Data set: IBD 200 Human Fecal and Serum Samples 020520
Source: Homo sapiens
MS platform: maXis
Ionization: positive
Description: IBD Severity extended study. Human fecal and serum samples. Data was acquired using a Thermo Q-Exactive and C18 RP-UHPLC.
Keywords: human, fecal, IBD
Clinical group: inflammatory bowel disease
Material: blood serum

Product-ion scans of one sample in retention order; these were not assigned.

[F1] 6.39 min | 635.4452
BEGIN PEAKS
104.1083 : 9999
600.3660 : 9904
121.1048 : 7428
END PEAKS

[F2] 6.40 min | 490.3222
BEGIN PEAKS
487.3011 : 9999
133.0823 : 8314
394.6867 : 7998
END PEAKS

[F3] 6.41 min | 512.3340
BEGIN PEAKS
380.2012 : 9999
509.3138 : 6923
89.0580 : 4833
381.2065 : 4561
447.1357 : 3516
460.1336 : 3297
338.1635 : 3240
END PEAKS

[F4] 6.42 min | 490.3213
BEGIN PEAKS
487.8071 : 9999
487.3097 : 8828
133.0858 : 6486
383.0253 : 6129
371.0507 : 5136
END PEAKS

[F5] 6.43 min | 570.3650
BEGIN PEAKS
184.0727 : 9999
104.1066 : 5512
185.0770 : 851
86.0966 : 776
124.9986 : 655
552.3467 : 417
258.1091 : 293
146.9800 : 288
END PEAKS

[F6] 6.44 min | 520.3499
BEGIN PEAKS
459.2471 : 9999
104.1067 : 4917
146.9812 : 3493
460.2518 : 2756
313.2726 : 2734
184.0742 : 1377
86.0970 : 1225
518.3165 : 1020
461.2505 : 403
314.2803 : 359
105.1102 : 326
415.2198 : 285
103.0747 : 252
89.0582 : 214
475.2801 : 206
END PEAKS

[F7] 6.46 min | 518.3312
BEGIN PEAKS
459.2479 : 9999
104.1065 : 6528
313.2734 : 2986
460.2512 : 2622
146.9811 : 1993
86.0963 : 1029
314.2776 : 533
184.0737 : 494
478.3266 : 483
105.1102 : 410
461.2519 : 287
415.2210 : 219
240.1013 : 212
END PEAKS

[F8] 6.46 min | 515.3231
BEGIN PEAKS
459.2483 : 9999
104.1068 : 7035
460.2518 : 1650
478.3273 : 1000
485.7776 : 873
313.2735 : 756
486.2784 : 453
105.1104 : 449
86.0971 : 426
146.9809 : 406
478.2620 : 330
512.3236 : 317
479.3327 : 286
359.1833 : 218
512.8243 : 209
486.7767 : 208
END PEAKS

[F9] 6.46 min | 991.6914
BEGIN PEAKS
496.3403 : 9999
497.3417 : 2654
104.1069 : 1167
518.3229 : 418
184.0719 : 397
498.3462 : 371
478.3287 : 368
599.4394 : 322
510.3557 : 218
END PEAKS

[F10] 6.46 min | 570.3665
BEGIN PEAKS
184.0722 : 9999
104.1067 : 9140
431.1897 : 1025
449.1980 : 985
483.2396 : 956
534.2911 : 927
552.3392 : 724
440.1811 : 643
180.9558 : 632
185.0762 : 516
475.2068 : 498
437.1847 : 440
124.9970 : 429
364.1205 : 411
478.2552 : 411
336.1032 : 348
441.1919 : 348
END PEAKS

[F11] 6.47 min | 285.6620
BEGIN PEAKS
184.0727 : 9999
112.9902 : 5869
104.1067 : 4931
192.9578 : 2649
136.9312 : 2641
125.0003 : 2191
162.9470 : 2191
180.9577 : 2149
210.9704 : 2068
228.9762 : 1734
86.0952 : 1195
163.0147 : 1055
226.0131 : 972
198.9668 : 861
131.0026 : 791
222.0197 : 785
240.0281 : 721
166.0620 : 715
181.0240 : 627
240.0989 : 592
236.9832 : 510
172.9516 : 451
END PEAKS

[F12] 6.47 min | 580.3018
BEGIN PEAKS
104.1066 : 9999
478.2607 : 3303
534.2831 : 2032
180.9572 : 1671
482.7378 : 1656
162.9453 : 1534
479.2607 : 1525
459.2449 : 1310
449.1999 : 1197
437.1987 : 1126
419.1888 : 972
460.2528 : 887
440.1976 : 850
105.1100 : 840
431.1853 : 803
184.0728 : 732
475.2111 : 671
296.0579 : 648
295.1970 : 525
86.0970 : 469
483.2443 : 441
520.3110 : 441
END PEAKS

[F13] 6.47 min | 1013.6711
BEGIN PEAKS
518.3226 : 9999
104.1065 : 2986
519.3245 : 2763
459.2488 : 906
520.3265 : 448
1011.1475 : 350
496.3391 : 313
1010.6352 : 216
762.9787 : 205
END PEAKS

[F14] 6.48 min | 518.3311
BEGIN PEAKS
459.2482 : 9999
104.1069 : 5634
460.2513 : 2593
313.2743 : 2298
146.9813 : 2132
86.0969 : 932
478.3322 : 666
184.0733 : 498
314.2773 : 483
105.1109 : 467
461.2554 : 392
415.2218 : 258
162.9469 : 250
479.3310 : 205
END PEAKS

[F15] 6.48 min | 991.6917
BEGIN PEAKS
496.3399 : 9999
497.3431 : 2907
104.1067 : 1167
184.0735 : 484
478.3322 : 376
498.3444 : 340
518.3212 : 337
599.4416 : 298
600.4432 : 207
END PEAKS

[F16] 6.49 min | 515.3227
BEGIN PEAKS
459.2482 : 9999
104.1068 : 5922
460.2516 : 1406
478.3294 : 870
313.2745 : 592
146.9808 : 510
485.7719 : 496
86.0962 : 384
486.2774 : 355
105.1108 : 342
512.3275 : 272
479.3299 : 242
512.8255 : 227
449.1991 : 204
END PEAKS

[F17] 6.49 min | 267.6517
BEGIN PEAKS
184.0728 : 9999
104.1070 : 7900
112.9911 : 5898
162.9461 : 4619
86.0958 : 2739
192.9552 : 2556
180.9562 : 2358
124.9999 : 2334
136.9299 : 2027
118.9199 : 1676
131.0002 : 1651
210.9673 : 1543
139.0293 : 1426
198.9701 : 1219
154.9407 : 1119
166.0640 : 973
228.9769 : 787
71.0739 : 747
163.0152 : 691
216.9790 : 638
258.0387 : 606
158.0405 : 529
END PEAKS

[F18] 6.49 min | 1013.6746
BEGIN PEAKS
518.3203 : 9999
104.1064 : 4458
519.3206 : 2639
459.2435 : 1243
496.3374 : 1005
105.1106 : 503
520.3283 : 499
497.3251 : 357
460.2432 : 334
568.3636 : 307
586.3271 : 280
498.3542 : 257
272.1822 : 238
1010.6490 : 230
568.3273 : 219
END PEAKS

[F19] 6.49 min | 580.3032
BEGIN PEAKS
104.1070 : 9999
478.2606 : 2357
534.2886 : 1549
459.2524 : 1428
449.1952 : 1197
431.1904 : 936
162.9466 : 881
180.9599 : 784
460.2585 : 784
269.1366 : 753
184.0712 : 741
136.9299 : 662
437.1994 : 662
315.2179 : 650
578.3638 : 626
419.1907 : 595
240.0962 : 583
475.2234 : 565
440.6970 : 535
536.2813 : 522
198.9678 : 516
331.2104 : 474
END PEAKS

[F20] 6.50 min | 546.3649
BEGIN PEAKS
184.0730 : 9999
104.1070 : 3518
185.0766 : 563
86.0965 : 533
124.9999 : 521
528.3447 : 469
105.1107 : 255
258.1103 : 238
END PEAKS

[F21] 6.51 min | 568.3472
BEGIN PEAKS
509.2635 : 9999
104.1065 : 5815
184.0725 : 2761
510.2653 : 1990
146.9830 : 1549
86.0975 : 912
105.1085 : 791
364.2929 : 712
363.2848 : 562
176.9932 : 437
465.2346 : 433
510.6156 : 416
345.2029 : 337
478.3356 : 316
511.2715 : 266
192.9561 : 262
534.2812 : 254
252.2728 : 241
467.9887 : 241
END PEAKS

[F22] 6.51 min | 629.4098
BEGIN PEAKS
104.1066 : 9999
584.3027 : 5042
568.3520 : 3229
592.2494 : 2062
509.2701 : 1708
288.6957 : 1500
532.7587 : 1438
525.2308 : 1313
608.8745 : 1271
518.3195 : 1250
528.2731 : 1208
END PEAKS

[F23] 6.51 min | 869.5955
BEGIN PEAKS
104.1067 : 9999
518.3149 : 3086
571.7106 : 2911
605.5482 : 2386
END PEAKS

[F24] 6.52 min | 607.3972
BEGIN PEAKS
208.1403 : 9999
604.8651 : 9868
544.3388 : 9053
104.1077 : 8515
547.2588 : 8515
89.0584 : 8379
501.2296 : 8379
502.5808 : 7972
184.0760 : 7836
194.1157 : 7836
END PEAKS

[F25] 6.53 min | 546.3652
BEGIN PEAKS
184.0729 : 9999
104.1064 : 3486
146.9808 : 1294
86.0963 : 1115
339.2883 : 715
124.9997 : 704
185.0766 : 623
485.2596 : 495
528.3437 : 484
340.2890 : 239
166.0629 : 224
486.2650 : 207
END PEAKS

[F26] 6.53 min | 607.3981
BEGIN PEAKS
604.3759 : 9999
104.1079 : 8001
133.0843 : 7000
501.2297 : 6216
89.0588 : 5998
288.8453 : 5715
560.2932 : 5214
544.3292 : 4642
117.0546 : 4213
308.0363 : 4213
564.3570 : 4141
END PEAKS

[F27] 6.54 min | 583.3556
BEGIN PEAKS
104.1059 : 9999
269.1406 : 7932
125.0956 : 6140
297.1714 : 5725
133.0857 : 5174
91.0593 : 4899
459.2621 : 4554
558.0108 : 4414
145.1155 : 4276
END PEAKS

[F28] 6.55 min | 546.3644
BEGIN PEAKS
184.0732 : 9999
104.1069 : 4238
146.9814 : 2878
339.2866 : 2080
485.2651 : 1450
86.0957 : 1277
544.3364 : 827
486.2690 : 728
340.2925 : 677
258.1065 : 663
111.1171 : 334
185.0706 : 310
109.1002 : 279
528.3495 : 269
529.3464 : 269
125.0024 : 252
135.1163 : 231
117.0712 : 225
END PEAKS

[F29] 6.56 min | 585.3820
BEGIN PEAKS
583.3448 : 9999
133.0859 : 1960
518.3120 : 1378
159.1381 : 1254
175.1317 : 1131
392.2480 : 1112
203.1718 : 1042
184.0808 : 1006
END PEAKS

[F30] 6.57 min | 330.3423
BEGIN PEAKS
312.3244 : 9999
88.0759 : 9735
106.0850 : 7714
70.0649 : 6229
102.0908 : 4185
286.3105 : 3235
84.9586 : 2724
313.3311 : 1533
END PEAKS

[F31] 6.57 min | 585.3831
BEGIN PEAKS
583.3430 : 9999
582.1369 : 5828
525.1879 : 4275
101.0581 : 4171
558.0180 : 4118
459.2473 : 3741
582.2860 : 3741
259.1764 : 3637
133.0868 : 3581
453.8359 : 3420
582.3338 : 3420
177.1148 : 3368
524.2771 : 3368
131.1069 : 3155
END PEAKS

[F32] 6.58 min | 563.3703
BEGIN PEAKS
475.2126 : 9999
133.0872 : 9319
249.1709 : 7349
457.2726 : 5531
131.1097 : 5302
560.8577 : 4925
424.8508 : 4468
486.9230 : 4394
226.9538 : 4317
END PEAKS

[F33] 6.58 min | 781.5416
BEGIN PEAKS
184.0727 : 9999
158.9663 : 1500
END PEAKS

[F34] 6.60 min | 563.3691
BEGIN PEAKS
133.0839 : 9999
475.2091 : 9582
104.1064 : 9275
507.2438 : 7916
89.0602 : 7602
484.9664 : 7291
END PEAKS

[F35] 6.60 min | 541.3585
BEGIN PEAKS
485.2659 : 9999
104.1066 : 3641
486.2644 : 1534
538.8376 : 1199
146.9802 : 994
539.3226 : 814
147.1011 : 702
159.1345 : 634
177.1145 : 608
416.2766 : 600
525.9734 : 591
133.0859 : 548
267.8885 : 548
339.2936 : 540
145.1202 : 506
359.2076 : 488
END PEAKS

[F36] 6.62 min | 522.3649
BEGIN PEAKS
184.0729 : 9999
104.1067 : 3137
86.0964 : 766
124.9994 : 742
185.0757 : 604
339.2890 : 347
504.3432 : 347
258.1103 : 217
END PEAKS

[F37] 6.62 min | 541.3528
BEGIN PEAKS
485.2640 : 9999
104.1069 : 5903
486.2697 : 2143
86.0951 : 735
504.3504 : 601
146.9825 : 452
511.7925 : 424
339.2865 : 313
105.1124 : 269
END PEAKS

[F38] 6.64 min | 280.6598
BEGIN PEAKS
184.0731 : 9999
112.9904 : 6757
104.1073 : 5239
162.9458 : 3344
86.0968 : 2649
192.9569 : 2490
124.9991 : 2389
180.9563 : 2007
131.0010 : 1983
210.9661 : 1970
136.9304 : 1743
118.9201 : 1138
105.1103 : 980
216.9783 : 980
198.9689 : 841
81.0706 : 804
163.0139 : 795
222.0188 : 795
236.9860 : 692
166.0626 : 641
240.0990 : 641
228.9783 : 599
END PEAKS

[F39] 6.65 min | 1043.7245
BEGIN PEAKS
522.3541 : 9999
104.1066 : 3708
523.3605 : 2268
544.3417 : 921
524.3576 : 601
536.3592 : 539
184.0743 : 457
625.4643 : 407
END PEAKS

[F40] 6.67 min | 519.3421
BEGIN PEAKS
184.0727 : 9999
104.1067 : 3857
504.3441 : 1570
339.2878 : 509
185.0758 : 387
105.1102 : 234
258.1117 : 219
86.0963 : 214
END PEAKS

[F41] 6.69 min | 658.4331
BEGIN PEAKS
133.0856 : 9999
191.1279 : 6706
159.1358 : 5882
89.0608 : 5660
189.1430 : 4945
147.1003 : 3573
END PEAKS

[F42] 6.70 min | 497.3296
BEGIN PEAKS
184.0749 : 9999
104.1053 : 4502
494.8103 : 3506
494.3054 : 2033
478.3195 : 1722
179.1073 : 1369
258.1116 : 1369
363.9240 : 1369
394.9153 : 1245
133.0879 : 1182
442.8061 : 1182
END PEAKS

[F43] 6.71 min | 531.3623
BEGIN PEAKS
257.1745 : 9999
171.1007 : 8197
125.0961 : 5449
343.2469 : 4548
427.2689 : 4260
513.3411 : 3593
189.1110 : 2568
239.1644 : 2563
221.1546 : 2531
97.1011 : 2446
107.0845 : 2158
473.2609 : 1784
172.1035 : 1734
153.0905 : 1661
104.1074 : 1434
514.3514 : 1269
240.1700 : 834
258.1783 : 785
497.8206 : 729
344.2507 : 717
428.2737 : 687
327.2831 : 650
END PEAKS

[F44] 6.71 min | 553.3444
BEGIN PEAKS
73.0287 : 9999
89.0594 : 8689
133.0868 : 7976
479.2333 : 7259
169.0779 : 7141
476.7881 : 7141
END PEAKS

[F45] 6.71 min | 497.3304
BEGIN PEAKS
184.0711 : 9999
104.1081 : 4519
494.3119 : 3233
113.0590 : 1768
494.8106 : 1717
364.9891 : 1465
END PEAKS

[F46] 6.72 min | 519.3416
BEGIN PEAKS
184.0730 : 9999
104.1067 : 3901
504.3430 : 1412
339.2881 : 455
89.0586 : 378
516.3287 : 363
517.2277 : 343
258.1069 : 328
185.0766 : 236
101.0956 : 231
505.3520 : 213
90.0639 : 207
136.9189 : 207
END PEAKS

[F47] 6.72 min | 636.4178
BEGIN PEAKS
89.0611 : 9999
147.1007 : 6109
103.0737 : 4887
184.0738 : 4833
191.1257 : 4500
553.3395 : 4333
633.8893 : 3944
633.3868 : 3887
159.1356 : 3777
101.0943 : 3664
207.1105 : 3498
206.1366 : 3221
END PEAKS

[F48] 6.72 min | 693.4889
BEGIN PEAKS
184.0734 : 9999
185.0773 : 909
213.0487 : 867
433.0524 : 839
558.8243 : 811
END PEAKS

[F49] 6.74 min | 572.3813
BEGIN PEAKS
184.0721 : 9999
104.1070 : 4072
572.3736 : 2092
185.0758 : 756
125.0007 : 740
166.0603 : 581
105.1093 : 549
570.3003 : 512
569.2977 : 496
554.3549 : 486
89.0608 : 402
258.1059 : 312
324.1551 : 306
186.0791 : 301
END PEAKS

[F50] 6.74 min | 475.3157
BEGIN PEAKS
355.8709 : 9999
427.3890 : 9125
397.7520 : 8251
END PEAKS

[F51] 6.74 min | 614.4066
BEGIN PEAKS
184.0764 : 9999
133.0853 : 5874
145.1218 : 5524
END PEAKS

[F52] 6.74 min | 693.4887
BEGIN PEAKS
184.0739 : 9999
658.4251 : 2175
171.1235 : 1281
185.0756 : 1214
253.1470 : 978
END PEAKS

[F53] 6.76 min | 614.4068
BEGIN PEAKS
133.0846 : 9999
177.1116 : 4807
611.3807 : 4614
159.1372 : 4550
116.0824 : 4486
END PEAKS

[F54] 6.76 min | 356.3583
BEGIN PEAKS
88.0760 : 9999
338.3417 : 7235
70.0678 : 3332
82.9374 : 3177
116.0920 : 3123
139.0292 : 3072
END PEAKS

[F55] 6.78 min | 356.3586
BEGIN PEAKS
338.3419 : 9999
339.3461 : 5830
70.0664 : 3835
106.0868 : 3505
83.0840 : 3142
102.0914 : 2688
69.0711 : 2568
88.0766 : 2205
END PEAKS

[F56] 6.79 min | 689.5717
BEGIN PEAKS
184.0739 : 9999
526.8192 : 693
185.0716 : 529
END PEAKS

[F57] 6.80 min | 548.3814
BEGIN PEAKS
184.0730 : 9999
104.1066 : 3069
548.3771 : 1354
86.0957 : 1020
185.0760 : 782
124.9989 : 591
530.3604 : 555
166.0629 : 340
385.2022 : 282
365.3046 : 271
531.3551 : 271
163.0168 : 210
END PEAKS

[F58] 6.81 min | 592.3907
BEGIN PEAKS
184.0741 : 9999
147.1037 : 4713
133.0855 : 4469
129.0900 : 2641
590.3109 : 2599
101.0925 : 2561
454.8565 : 2519
228.9082 : 2438
343.9520 : 2438
473.2619 : 2356
484.7776 : 2316
END PEAKS

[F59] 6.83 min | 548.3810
BEGIN PEAKS
184.0728 : 9999
104.1070 : 3264
86.0967 : 834
530.3648 : 384
407.3141 : 353
166.0635 : 295
125.0003 : 289
185.0758 : 250
531.3448 : 213
105.1091 : 210
71.0728 : 204
END PEAKS

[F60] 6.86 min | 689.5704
BEGIN PEAKS
184.0739 : 9999
687.4423 : 3137
687.9355 : 2357
185.0749 : 1216
640.2899 : 795
158.9626 : 518
129.0987 : 477
285.2123 : 401
END PEAKS
